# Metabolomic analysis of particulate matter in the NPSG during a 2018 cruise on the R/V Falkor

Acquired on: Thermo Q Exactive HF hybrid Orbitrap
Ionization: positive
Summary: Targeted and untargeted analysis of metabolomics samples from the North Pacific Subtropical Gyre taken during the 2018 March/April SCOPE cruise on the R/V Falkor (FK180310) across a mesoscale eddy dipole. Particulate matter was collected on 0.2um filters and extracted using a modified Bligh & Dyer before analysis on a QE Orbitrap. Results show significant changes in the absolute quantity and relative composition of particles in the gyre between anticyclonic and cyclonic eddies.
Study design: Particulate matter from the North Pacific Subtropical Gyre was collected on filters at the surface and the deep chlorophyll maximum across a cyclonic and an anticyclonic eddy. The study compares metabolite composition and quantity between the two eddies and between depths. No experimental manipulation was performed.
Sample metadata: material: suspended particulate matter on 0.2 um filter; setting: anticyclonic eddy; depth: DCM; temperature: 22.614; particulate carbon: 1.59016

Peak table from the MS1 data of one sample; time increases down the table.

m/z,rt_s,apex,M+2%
100.087,732,3.5e4,-
115.557,733,4.0e4,-
97.040,733,3.7e4,-
177.091,733,3.4e4,-
231.983,734,1.4e5,-
95.050,734,6.6e4,-
130.967,734,3.9e4,-
126.035,735,4.5e4,-
207.138,735,4.3e4,-
243.017,735,3.4e4,-
292.139,736,4.5e4,-
292.212,736,4.4e4,-
259.118,736,3.7e4,-
199.181,736,3.3e4,-
192.062,737,6.9e4,-
182.165,737,4.5e4,-
136.022,737,4.0e4,-
336.326,737,3.6e4,-
142.002,738,1.5e5,-
165.064,738,1.0e5,-
124.004,738,7.8e4,-
182.078,738,6.2e4,-
357.099,738,5.8e4,-
436.254,738,5.8e4,-
190.957,738,5.5e4,-
374.218,738,4.8e4,-
279.002,738,4.4e4,-
195.975,738,4.3e4,-
131.082,738,4.3e4,-
110.009,738,3.9e4,-
253.180,738,3.5e4,-
232.119,738,3.5e4,-
126.041,739,2.5e5,-
366.212,739,6.1e4,-
360.202,739,6.0e4,-
85.065,739,5.1e4,-
214.144,739,5.0e4,-
450.270,739,4.6e4,-
438.998,739,4.4e4,-
137.060,739,3.8e4,-
392.264,739,3.7e4,-
184.105,739,3.5e4,-
152.082,739,3.5e4,-
272.149,739,3.3e4,-
231.123,740,4.4e4,-
120.973,740,4.4e4,-
225.123,740,3.8e4,-
249.185,741,4.0e4,-
83.050,741,4.0e4,-
141.001,741,4.0e4,-
330.191,741,3.9e4,-
139.087,741,3.8e4,-
267.977,741,3.5e4,-
101.026,742,2.5e5,-
114.956,742,6.1e4,-
232.191,742,3.9e4,-
152.036,742,5.6e4,-
179.143,742,4.9e4,-
172.133,742,4.3e4,-
232.984,742,4.3e4,-
220.118,742,4.1e4,-
127.112,742,4.1e4,-
264.181,742,3.9e4,-
313.144,742,3.7e4,-
142.123,743,4.1e4,-
198.149,743,4.1e4,-
454.961,743,4.1e4,-
142.048,743,4.0e4,-
191.107,743,3.7e4,-
233.915,744,9.4e4,-
216.006,744,6.2e4,-
266.160,744,4.5e4,-
144.052,744,4.0e4,-
315.180,744,3.9e4,-
197.995,744,3.8e4,-
202.108,744,3.3e4,-
237.987,745,2.1e5,-
173.993,745,6.6e4,-
240.998,745,6.3e4,-
227.092,745,4.4e4,-
175.112,745,3.6e4,-
313.165,745,3.5e4,-
325.202,746,4.5e4,-
113.097,747,4.5e4,-
330.191,748,4.1e4,-
143.067,749,7.1e4,-
404.265,749,3.9e4,-
238.988,750,8.0e4,-
87.056,750,4.2e4,-
113.071,750,4.2e4,-
272.150,750,4.0e4,-
224.128,750,3.8e4,-
232.984,750,3.5e4,-
95.050,751,6.9e4,-
98.069,751,5.8e4,-
99.041,751,3.6e4,-
149.133,751,3.5e4,-
272.186,752,4.6e4,-
422.275,752,3.7e4,-
119.069,752,3.7e4,-
198.009,752,6.7e4,-
422.238,752,3.4e4,-
243.017,752,3.3e4,-
284.988,754,4.1e4,-
83.050,754,3.6e4,-
123.394,754,3.4e4,-
140.021,755,8.6e4,-
157.980,755,6.3e4,-
147.117,755,5.0e4,-
280.176,755,4.7e4,-
327.180,755,4.2e4,-
84.045,755,4.1e4,-
130.967,755,3.9e4,-
118.035,756,2.0e5,-
173.081,756,5.0e4,-
142.123,756,4.1e4,-
346.186,756,3.8e4,-
192.102,756,3.8e4,-
131.107,756,3.8e4,-
127.098,756,3.6e4,-
392.265,756,3.4e4,-
225.149,757,4.9e4,-
318.228,757,4.0e4,-
214.144,757,3.9e4,-
207.138,757,3.5e4,-
177.055,758,3.4e4,-
226.144,758,3.3e4,-
157.029,760,6.1e4,-
233.981,760,4.4e4,-
450.270,760,3.4e4,-
199.006,761,7.9e4,-
241.155,761,4.9e4,-
115.558,761,3.5e4,-
224.037,762,6.7e4,-
143.011,762,5.7e4,-
398.968,762,3.7e4,-
143.004,762,1.7e5,-
153.033,762,8.2e4,-
183.033,762,5.0e4,-
209.154,762,4.7e4,-
224.128,762,4.7e4,-
396.037,762,4.6e4,-
304.212,762,4.5e4,-
183.036,762,4.3e4,-
108.081,762,3.9e4,-
225.123,762,3.8e4,-
126.092,762,3.6e4,-
91.543,763,4.8e4,-
98.995,763,4.6e4,-
184.105,763,3.4e4,-
313.165,764,4.2e4,-
251.164,764,3.3e4,-
141.001,767,3.8e4,-
143.030,768,1.0e5,-
119.069,768,3.9e4,-
136.022,768,3.4e4,-
290.269,769,3.6e4,-
330.191,769,3.5e4,-
97.040,769,3.5e4,-
179.054,770,4.3e4,-
106.038,770,4.2e4,-
93.041,770,4.0e4,-
422.239,770,3.5e4,-
182.024,771,6.8e4,-
117.103,771,3.4e4,-
122.689,771,3.3e4,-
113.071,772,4.7e4,-
227.212,772,4.0e4,-
228.160,772,3.9e4,-
96.045,772,3.8e4,-
264.181,772,3.7e4,-
120.033,772,3.5e4,-
286.165,772,3.4e4,-
368.097,772,4.6e4,-
140.997,772,4.1e4,-
96.958,772,3.4e4,-
366.213,773,4.1e4,-
105.954,774,3.4e4,-
101.028,775,4.3e4,-
282.970,778,4.6e4,-
313.144,779,4.7e4,-
311.186,779,4.4e4,-
113.096,779,4.1e4,-
369.051,780,1.0e5,-
244.975,780,8.7e4,-
327.994,780,7.5e4,-
350.964,780,7.3e4,-
60.058,780,7.0e4,-
226.977,780,5.0e4,-
408.223,780,4.5e4,-
83.050,780,4.3e4,-
147.117,780,3.9e4,-
322.947,781,1.3e5,-
340.945,781,1.0e5,-
128.071,781,5.3e4,-
223.023,781,4.5e4,-
84.045,781,4.4e4,-
224.128,781,4.3e4,-
253.180,781,4.3e4,-
130.159,782,8.2e4,-
